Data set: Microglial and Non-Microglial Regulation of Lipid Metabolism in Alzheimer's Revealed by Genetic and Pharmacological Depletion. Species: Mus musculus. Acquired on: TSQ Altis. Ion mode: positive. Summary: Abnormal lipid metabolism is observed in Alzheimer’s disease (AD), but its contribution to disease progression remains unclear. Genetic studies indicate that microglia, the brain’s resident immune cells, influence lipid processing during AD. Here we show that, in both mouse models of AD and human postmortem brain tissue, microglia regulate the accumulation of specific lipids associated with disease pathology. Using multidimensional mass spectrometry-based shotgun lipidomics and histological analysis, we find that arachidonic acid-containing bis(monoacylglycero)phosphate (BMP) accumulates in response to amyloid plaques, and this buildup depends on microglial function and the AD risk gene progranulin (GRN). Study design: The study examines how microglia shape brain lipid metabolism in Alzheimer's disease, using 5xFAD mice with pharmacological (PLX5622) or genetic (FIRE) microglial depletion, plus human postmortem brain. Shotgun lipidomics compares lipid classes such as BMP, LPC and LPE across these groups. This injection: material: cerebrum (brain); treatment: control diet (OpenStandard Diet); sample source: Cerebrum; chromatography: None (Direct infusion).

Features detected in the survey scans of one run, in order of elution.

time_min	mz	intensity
0.07	992.5	1.9e5
0.08	869.8	3.7e5
0.08	641.1	2.5e5
0.08	664.9	1.9e5
0.09	611.3	2.4e5
0.09	923.8	1.9e5
0.09	659.9	1.6e5
0.11	628.6	2.4e5
0.11	655.7	2.2e5
0.11	720.2	1.8e5
0.12	689.7	3.8e5
0.12	860.2	2.8e5
0.12	888.3	2.7e5
0.12	648.1	2.6e5
0.12	893.3	2.0e5
0.13	985.7	2.4e5
0.13	917.8	2.1e5
0.13	961.0	1.8e5
0.15	826.9	2.8e5
0.15	988.4	2.2e5
0.15	984.9	2.2e5
0.15	616.8	1.2e5
0.16	933.7	2.3e5
0.16	962.2	2.2e5
0.16	684.9	1.5e5
0.17	726.9	3.1e5
0.17	879.0	2.7e5
0.17	909.7	2.7e5
0.17	687.8	2.4e5
0.19	904.9	4.2e5
0.19	857.4	2.9e5
0.19	941.9	2.9e5
0.19	930.0	2.1e5
0.19	664.5	1.9e5
0.20	906.6	3.4e5
0.20	878.1	2.7e5
0.20	884.8	2.6e5
0.20	619.0	2.4e5
0.21	935.1	2.5e5
0.21	989.8	2.4e5
0.21	686.2	2.4e5
0.21	715.2	2.2e5
0.21	936.8	2.1e5
0.21	606.5	2.0e5
0.21	609.9	2.0e5
0.21	643.1	2.0e5
0.21	646.2	1.9e5
0.23	851.4	2.8e5
0.23	904.1	2.3e5
0.23	917.4	2.2e5
0.23	970.0	2.1e5
0.23	958.9	2.1e5
0.24	898.3	3.7e5
0.24	882.7	2.7e5
0.24	852.0	2.6e5
0.24	943.6	2.3e5
0.24	907.7	2.2e5
0.24	975.3	2.0e5
0.25	691.4	3.9e5
0.25	972.0	2.3e5
0.27	828.2	4.7e5
0.27	907.0	2.3e5
0.27	932.2	1.7e5
0.28	844.2	2.9e5
0.28	852.9	2.8e5
0.28	919.3	2.7e5
0.28	668.4	2.3e5
0.28	639.3	2.3e5
0.28	965.2	2.2e5
0.28	957.0	1.7e5
0.28	967.8	1.7e5
0.29	899.3	4.7e5
0.29	624.9	2.8e5
0.29	978.5	2.7e5
0.29	647.1	2.4e5
0.29	942.5	2.1e5
0.29	969.0	2.1e5
0.29	650.7	2.0e5
0.29	628.2	1.8e5
0.31	859.5	3.2e5
0.31	923.8	2.9e5
0.31	939.3	2.5e5
0.31	615.1	2.5e5
0.31	960.6	2.2e5
0.31	678.8	2.1e5
0.31	929.1	2.1e5
0.32	895.3	3.7e5
0.32	890.6	3.1e5
0.32	993.7	2.7e5
0.32	636.9	2.4e5
0.32	922.7	2.4e5
0.32	874.1	2.3e5
0.32	962.2	2.3e5
0.32	893.9	2.3e5
0.32	604.6	2.2e5
0.32	982.6	2.1e5
0.32	953.5	2.1e5
0.32	869.0	1.8e5
0.33	746.6	1.2e6
0.33	748.9	5.9e5
0.33	677.3	3.6e5
0.33	881.4	2.5e5
0.33	977.4	2.5e5
0.33	686.5	2.4e5
0.33	924.1	1.7e5
0.35	862.8	3.3e5
0.35	645.0	2.5e5
0.35	934.8	2.4e5
0.35	717.8	2.4e5
0.35	893.0	2.3e5
0.35	974.2	2.3e5
0.35	959.8	2.1e5
0.35	659.0	2.0e5
0.35	996.3	2.0e5
0.36	963.7	2.9e5
0.36	716.1	2.7e5
0.36	945.3	2.5e5
0.36	920.9	2.3e5
0.36	669.8	2.0e5
0.36	618.6	2.0e5
0.37	601.6	3.2e5
0.37	613.4	3.2e5
0.37	615.5	2.5e5
0.37	687.1	2.5e5
0.37	940.1	2.2e5
0.37	639.6	2.1e5
0.37	883.5	2.1e5
0.39	884.6	4.8e5
0.39	986.2	2.3e5
0.39	880.2	2.0e5
0.39	632.1	2.0e5
0.39	952.3	1.9e5
0.40	925.7	2.5e5
0.40	923.0	2.2e5
0.40	860.0	1.9e5
0.40	620.5	1.6e5
0.41	971.5	2.7e5
0.41	912.4	2.7e5
0.41	870.0	2.3e5
0.41	955.1	2.2e5
0.41	615.0	2.0e5
0.41	981.3	2.0e5
0.43	881.8	3.1e5
0.43	950.9	2.8e5
0.43	958.4	2.6e5
0.43	921.9	2.2e5
0.43	920.4	2.2e5
0.43	917.9	2.1e5
0.43	663.5	2.0e5
0.43	677.8	2.0e5
0.44	691.3	3.9e5
0.44	984.2	2.7e5
0.44	641.2	2.6e5
0.44	858.8	2.4e5
0.44	677.0	2.2e5
0.44	947.7	2.2e5
0.44	992.4	2.2e5
0.44	610.6	2.0e5
0.44	650.3	1.6e5
0.45	729.7	3.5e5
0.45	862.6	3.3e5
0.45	993.9	2.7e5
0.45	978.0	2.3e5
0.45	607.3	1.6e5
0.45	602.9	1.5e5
0.45	999.6	9.7e4
0.47	864.9	2.9e5
0.47	903.0	2.7e5
0.47	999.4	2.6e5
0.47	638.7	1.8e5
0.47	998.1	1.4e5
0.48	690.9	4.1e5
0.48	913.5	3.6e5
0.48	855.3	3.4e5
0.48	915.4	2.9e5
0.48	688.9	2.8e5
0.48	689.8	2.7e5
0.48	943.9	2.3e5
0.48	925.9	1.9e5
0.48	685.4	1.9e5
0.48	612.8	1.7e5
0.48	614.1	1.5e5
0.48	627.9	1.2e5
0.49	943.4	2.7e5
0.49	968.0	2.4e5
0.49	953.1	2.2e5
0.49	964.2	2.1e5
0.49	994.4	2.1e5
0.49	650.5	1.9e5
0.49	936.2	1.8e5
0.49	962.2	1.7e5
0.51	730.2	8.0e5
0.51	603.6	2.6e5
0.51	956.4	2.5e5
0.51	961.8	2.5e5
0.51	892.6	2.4e5
0.51	652.3	2.2e5
0.51	719.9	2.1e5
0.51	615.8	2.0e5
0.51	678.7	1.9e5
0.51	643.0	1.5e5
0.52	898.3	3.6e5
0.52	947.4	2.5e5
0.52	920.7	2.5e5
0.52	996.7	2.4e5
0.52	667.7	2.2e5
0.52	656.0	1.2e5
0.53	717.4	3.3e5
0.53	859.7	2.3e5
0.53	932.6	2.0e5
0.55	898.7	3.4e5
0.55	728.4	3.1e5
0.55	913.0	2.3e5
0.55	982.3	2.1e5
0.55	606.0	1.8e5
0.56	911.5	2.5e5
0.56	986.9	2.3e5
0.56	627.4	2.2e5
0.56	890.1	2.2e5
0.56	616.5	1.8e5
0.56	656.9	1.8e5
0.57	876.5	3.3e5
0.57	871.1	2.5e5
0.57	929.2	2.4e5
0.57	888.7	2.2e5
0.57	960.1	2.0e5
0.57	979.0	1.9e5
0.57	612.3	1.6e5
0.57	945.2	1.2e5
0.59	688.1	2.2e5
0.59	931.2	2.0e5
0.59	980.9	1.9e5
0.59	634.7	1.6e5
0.60	674.8	2.9e5
0.60	921.4	2.8e5
0.60	894.6	2.7e5
0.60	992.8	2.3e5
0.60	869.1	2.2e5
0.60	975.0	2.1e5
0.60	938.7	2.1e5
0.61	897.3	3.6e5
0.61	944.7	2.5e5
0.61	965.6	2.5e5
0.61	937.6	2.1e5
0.61	633.9	1.7e5
0.61	642.6	1.4e5
0.63	651.4	3.2e5
0.63	910.6	2.7e5
0.63	957.1	2.3e5
0.63	980.0	2.2e5
0.63	950.8	2.2e5
0.63	652.5	2.2e5
0.63	685.0	1.7e5
0.64	601.6	3.2e5
0.64	927.4	2.7e5
0.64	911.2	2.5e5
0.64	942.4	2.3e5
0.64	689.8	2.2e5
0.64	618.3	1.7e5
0.65	826.6	4.5e5
0.65	970.0	2.6e5
0.65	994.7	2.4e5
0.65	648.1	1.9e5
0.65	949.6	1.7e5
0.65	611.7	1.3e5
0.67	913.5	3.8e5
0.67	863.3	2.8e5
0.67	663.9	1.6e5
0.68	712.0	3.1e5
0.68	904.5	2.6e5
0.68	903.0	2.4e5
0.68	940.9	2.3e5
0.68	983.1	2.3e5
0.68	966.1	2.2e5
0.68	651.0	2.0e5
0.68	626.0	1.1e5
0.69	894.2	2.3e5
0.69	907.1	2.3e5
0.69	961.3	1.9e5
0.71	959.9	2.3e5
0.71	916.8	2.2e5
0.71	887.2	2.2e5
0.71	660.6	2.0e5
0.71	606.8	1.5e5
0.72	825.8	3.4e5
0.72	858.5	3.3e5
0.72	908.4	2.6e5
0.72	997.4	2.5e5
0.72	659.6	2.4e5
0.72	973.9	2.1e5
0.72	678.0	1.9e5
0.72	926.9	1.8e5
0.72	929.4	1.7e5
0.73	897.9	3.6e5
0.73	896.6	3.3e5
0.73	892.3	2.9e5
0.73	953.4	2.7e5
0.73	893.7	2.5e5
0.73	876.1	2.5e5
0.73	936.6	2.4e5
0.73	642.2	1.6e5
0.75	827.6	3.7e5
0.75	941.5	3.0e5
0.75	982.6	2.9e5
0.75	912.3	2.4e5
0.75	986.2	2.4e5
0.75	649.1	2.4e5
0.75	949.2	2.3e5
0.75	919.7	2.3e5
0.75	925.2	2.1e5
0.75	685.1	1.9e5
0.75	940.1	1.8e5
0.75	891.3	1.8e5
0.76	749.7	5.9e5
0.76	950.4	3.0e5
0.76	725.9	2.6e5
0.76	980.5	2.4e5
0.76	967.1	2.3e5
0.76	957.5	2.1e5
0.76	948.1	2.1e5
0.76	625.6	1.7e5
0.76	636.2	1.5e5
0.76	993.5	1.5e5
0.76	636.9	1.1e5
0.78	728.2	2.8e5
0.78	987.9	2.4e5
0.78	906.0	2.3e5
0.78	960.4	2.0e5
0.78	662.7	1.8e5
0.78	628.6	1.7e5
0.78	604.1	1.7e5
0.78	613.8	1.0e5
0.79	921.7	2.4e5
0.79	985.3	2.4e5
0.79	919.3	2.1e5
0.79	993.2	2.0e5
0.79	606.1	1.8e5
0.79	975.9	1.7e5
0.79	607.2	1.4e5
0.80	913.0	3.1e5
0.80	880.6	3.1e5
0.80	645.7	2.6e5
0.80	963.1	2.3e5
0.80	621.7	1.8e5
0.82	878.6	2.8e5
0.82	927.8	2.6e5
0.82	987.5	2.1e5
0.83	865.5	2.5e5
0.83	944.5	2.4e5
0.83	894.9	2.3e5
0.83	882.2	2.2e5
0.83	904.3	2.2e5
0.83	996.2	2.2e5
0.83	976.3	2.1e5
0.83	917.7	2.0e5
0.83	662.0	1.6e5
0.83	610.8	1.3e5
0.84	860.2	2.3e5
0.84	644.8	1.7e5
0.84	603.0	1.7e5
0.84	606.4	1.6e5
0.84	628.7	1.5e5
0.84	626.5	1.3e5
0.86	872.6	2.8e5
0.86	901.6	2.7e5
0.86	972.5	2.5e5
0.86	965.1	1.8e5
0.86	660.2	1.7e5
0.87	690.6	3.2e5
0.87	888.7	2.5e5
0.87	887.8	2.5e5
0.87	893.2	2.4e5
0.87	869.0	2.4e5
0.87	996.9	2.3e5
0.87	926.1	1.8e5
0.87	920.9	1.8e5
0.87	941.1	1.8e5
0.87	609.7	1.3e5
0.87	656.2	1.0e5
0.88	727.4	3.7e5
0.88	865.0	3.2e5
0.88	936.1	2.1e5
0.88	962.7	2.1e5
0.88	929.7	2.1e5
0.90	939.1	2.2e5
0.90	968.4	2.1e5
0.90	976.8	1.9e5
0.90	620.0	1.3e5
0.90	610.4	1.0e5
0.91	719.1	2.4e5
0.91	988.0	2.2e5
0.91	983.3	1.9e5
0.91	890.0	1.8e5
0.91	908.9	1.7e5
0.91	978.4	1.5e5
0.91	635.8	1.3e5
0.91	613.0	1.3e5
0.92	822.8	6.1e5
0.92	971.7	2.6e5
0.92	864.2	2.3e5
